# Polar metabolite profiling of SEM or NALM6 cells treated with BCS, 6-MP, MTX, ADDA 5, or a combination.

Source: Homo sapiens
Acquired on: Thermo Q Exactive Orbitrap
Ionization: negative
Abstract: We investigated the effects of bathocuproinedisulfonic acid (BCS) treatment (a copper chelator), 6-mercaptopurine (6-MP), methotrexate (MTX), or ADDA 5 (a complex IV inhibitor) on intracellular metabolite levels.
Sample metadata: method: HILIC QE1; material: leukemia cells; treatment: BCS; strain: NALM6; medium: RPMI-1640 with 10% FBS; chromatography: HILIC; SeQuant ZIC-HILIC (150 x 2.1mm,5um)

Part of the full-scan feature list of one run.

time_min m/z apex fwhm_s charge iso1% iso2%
12.35 99.009 7.6e5 13 - - -
12.35 88.004 7.1e5 13 - - -
12.35 117.019 6.3e5 12 - - -
12.35 89.025 6.1e5 13 - - -
12.35 80.965 5.9e5 10 - - -
12.35 75.009 5.7e5 12 - - -
12.35 129.031 5.2e5 12 - - -
12.35 96.970 5.0e5 12 - - -
12.37 521.984 1.4e6 7 1 12 -
12.43 312.037 4.6e5 8 1 16 -
12.43 219.015 4.0e5 12 - - -
12.51 315.995 1.1e6 5 1 10 -
12.54 257.982 2.0e6 3 1 14 14
12.54 255.233 5.5e5 3 - - -
12.59 128.036 6.1e6 7 - - -
12.59 213.982 5.9e6 8 1 7 5
12.59 347.026 3.4e6 3 1 12 -
12.59 306.986 2.8e6 3 1 12 9
12.59 106.996 2.2e6 8 - - -
12.59 169.992 2.2e6 8 - - -
12.59 138.020 2.1e6 16 - - -
12.59 105.019 2.0e6 12 - - -
12.59 361.042 1.6e6 3 - - -
12.59 123.999 1.5e6 8 - - -
12.59 115.004 1.4e6 12 - - -
12.59 335.017 1.4e6 3 1 16 11
12.59 73.017 1.2e6 7 - - -
12.59 521.985 9.4e5 3 1 11 -
12.59 103.004 9.2e5 8 - - -
12.59 155.000 7.8e5 8 - - -
12.59 174.017 7.8e5 8 - - -
12.59 257.982 7.4e5 3 - - -
12.59 124.017 6.5e5 8 - - -
12.59 366.971 6.1e5 3 1 17 -
12.59 255.234 5.6e5 3 1 13 -
12.59 123.009 5.0e5 10 - - -
12.59 312.037 4.7e5 4 1 16 -
12.59 185.987 4.7e5 8 - - -
12.59 229.959 4.6e5 3 1 9 -
12.59 426.938 4.5e5 3 - - -
12.59 437.030 4.4e5 4 1 18 -
12.59 154.948 4.4e5 25 - - -
12.59 382.966 4.3e5 4 - - -
12.59 229.977 4.1e5 7 1 12 -
12.59 289.021 4.0e5 4 1 15 -
12.62 116.983 3.3e6 5 - - -
12.62 191.020 6.2e5 8 - - -
12.65 94.981 3.2e6 5 - - -
12.65 187.966 8.5e5 7 - - -
12.65 99.009 7.0e5 8 - - -
12.65 80.965 6.6e5 7 - - -
12.65 117.019 6.4e5 13 - - -
12.65 129.031 6.0e5 12 - - -
12.65 96.970 5.7e5 8 - - -
12.76 128.036 5.0e6 7 - - -
12.76 213.982 4.3e6 7 1 7 4
12.76 175.025 3.1e6 7 1 7 7
12.76 147.030 2.5e6 7 - - -
12.76 127.004 2.2e6 7 1 5 -
12.76 347.026 1.9e6 7 1 14 -
12.76 106.996 1.3e6 7 - - -
12.76 111.009 9.4e5 7 - - -
12.76 101.025 9.4e5 7 - - -
12.76 172.958 7.2e5 7 - - -
12.76 117.020 6.1e5 7 - - -
12.76 165.041 5.1e5 7 - - -
12.76 124.017 4.7e5 5 - - -
12.76 126.020 4.7e5 7 - - -
12.76 166.015 4.6e5 7 - - -
12.78 306.986 2.8e6 5 1 11 8
12.78 335.017 1.2e6 5 1 14 8
12.78 257.982 1.2e6 5 1 13 25
12.78 361.042 9.9e5 5 1 13 -
12.78 366.971 5.9e5 7 - - -
12.78 337.042 5.5e5 4 - - -
12.78 364.991 4.8e5 5 1 11 15
12.78 255.233 4.5e5 5 1 19 -
12.84 304.996 1.7e6 5 1 8 -
12.84 289.002 1.5e6 4 1 9 -
12.84 257.982 5.1e5 4 - - -
12.89 105.019 6.7e5 5 1 3 -
13.00 128.035 2.9e6 8 - - -
13.03 306.986 1.3e6 7 1 12 10
13.03 191.020 8.0e5 8 - - -
13.06 94.981 4.7e6 8 - - -
13.06 117.019 8.0e5 8 - - -
13.06 80.965 7.9e5 7 - - -
13.06 129.031 6.3e5 15 - - -
13.06 96.970 5.9e5 8 - - -
13.06 337.042 5.2e5 5 1 12 5
13.11 128.035 4.8e6 7 - - -
13.11 257.982 8.3e5 8 1 12 9
13.11 364.991 4.3e5 8 1 17 24
13.14 213.982 5.0e6 15 1 8 4
13.14 306.986 2.7e6 7 1 14 9
13.14 138.020 1.8e6 10 - - -
13.14 169.992 1.7e6 10 - - -
13.14 335.017 1.7e6 7 1 17 8
13.14 73.017 9.7e5 8 - - -
13.14 123.999 8.6e5 8 - - -
